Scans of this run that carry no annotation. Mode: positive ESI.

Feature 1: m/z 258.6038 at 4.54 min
77.0385  84
95.0480  52
105.0339  903
106.0376  135
112.9911  56
133.0186  49
160.9915  319
163.0752  288
171.0341  47
179.0020  491
189.0426  51
191.0621  56
193.0165  58
197.0127  695
198.0161  81
211.0293  68
213.0472  47
215.0230  999
216.0262  75
229.0387  63
233.0329  69
234.9497  109

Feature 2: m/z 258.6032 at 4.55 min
77.0381  77
95.0496  65
105.0340  999
106.0369  64
115.0064  54
131.0017  83
151.0295  55
160.9905  226
163.0751  390
179.0022  389
189.0445  55
191.0576  82
197.0128  790
198.0153  117
209.0670  54
211.0276  62
215.0227  903
216.0268  162
229.0366  63
231.0560  58
234.9521  141
245.0713  65

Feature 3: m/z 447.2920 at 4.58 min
123.0801  13
125.0961  23
151.0758  19
171.1012  12
189.1125  19
197.0109  18
215.0231  27
227.1272  42
243.1257  14
245.1356  19
251.1237  21
261.1071  23
291.1559  12
309.1690  24
333.1658  12
335.1823  78
393.2240  14
413.2184  11
433.2567  14
445.2206  39
445.2684  28
447.2920  999

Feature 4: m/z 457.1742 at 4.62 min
125.0966  114
209.0487  113
213.0446  170
227.0572  257
227.1300  100
231.0548  608
245.0701  749
249.0646  688
261.1108  275
263.0804  999
283.0862  99
287.0812  416
301.0956  749
302.1028  124
305.0916  290
313.0952  112
319.1066  307
454.2121  931
454.2791  119
455.2147  305
455.2609  194
457.1739  986

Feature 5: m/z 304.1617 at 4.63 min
105.0336  304
160.9916  179
179.0021  397
189.0439  93
191.0594  128
197.0129  773
207.0533  98
209.0697  94
213.0808  85
215.0231  999
217.0760  78
229.0747  171
231.0905  372
243.0925  103
247.0853  388
251.0976  132
269.1055  593
270.1103  78
271.1216  106
287.1163  624
288.1202  104
295.0854  124

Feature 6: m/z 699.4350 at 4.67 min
247.0849  22
269.1058  26
287.1170  32
351.1846  46
353.2303  43
367.2079  36
369.1953  498
370.1986  95
387.2053  999
388.2092  201
389.2094  37
699.4337  144

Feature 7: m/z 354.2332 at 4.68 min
105.0331  135
109.0661  54
119.0865  56
123.0818  52
125.0952  81
133.1010  73
145.1008  65
215.0242  53
229.0716  56
233.0692  80
235.0897  80
245.0656  59
247.0853  118
251.0809  92
269.1077  99
271.1123  53
287.1166  121
351.1862  121
351.2106  164
352.1875  165
352.2176  458
354.2350  999

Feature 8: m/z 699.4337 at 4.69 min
229.0773  23
247.0840  34
269.1077  37
287.1176  37
351.1841  56
353.2292  73
367.1817  49
367.2066  46
369.0966  26
369.1952  886
370.1978  171
371.2009  28
385.1889  31
387.2053  999
388.2087  206
389.2070  32
699.4345  138

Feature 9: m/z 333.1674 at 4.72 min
105.0333  312
121.1022  54
123.0419  57
133.1008  59
137.0595  65
147.1196  53
149.0598  973
150.0633  127
175.0724  145
189.0415  55
215.0234  51
217.0801  85
229.0723  92
233.0662  53
247.0818  90
250.9412  65
257.0726  55
259.0878  73
301.1377  51
331.1154  999
331.1549  227
333.1673  908

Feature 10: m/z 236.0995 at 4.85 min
105.0327  88
131.0010  157
149.0123  123
153.0229  294
165.0217  93
167.0233  77
171.0328  450
175.0277  80
183.0339  172
189.0439  778
191.0381  90
193.0389  97
197.0485  83
199.0646  120
201.0440  236
207.0540  182
209.0482  404
215.0585  84
217.0755  116
219.0527  79
227.0590  999
231.0536  79

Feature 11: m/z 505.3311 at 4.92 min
125.0943  10
163.1092  7
189.1116  7
191.1068  10
227.1276  17
233.0792  12
245.1388  7
247.0865  7
249.1084  7
249.1520  7
251.1240  10
261.1102  11
265.1444  13
267.1576  15
277.1001  7
293.1638  9
349.2033  7
387.2079  8
389.1584  7
471.2556  8
503.2922  103
505.3323  999

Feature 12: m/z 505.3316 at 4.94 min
125.0957  9
163.1110  9
181.1205  9
191.1069  8
209.1193  7
227.1280  27
233.0746  18
247.0828  9
259.0860  8
261.1064  14
263.0782  7
265.1404  15
267.1564  15
293.1711  8
365.1609  9
369.1935  7
387.1987  11
389.1872  7
471.2533  7
502.2772  13
503.2966  105
505.3317  999

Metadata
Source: Homo sapiens
Instrument: impact
This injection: clinical group: type 1 diabetes; extract: methanol-water (1:1); material: feces; method: C18 reverse phase, positive ESI, Bruker Maxis Impact
Dataset: SEED Grants - - Fecal
MassIVE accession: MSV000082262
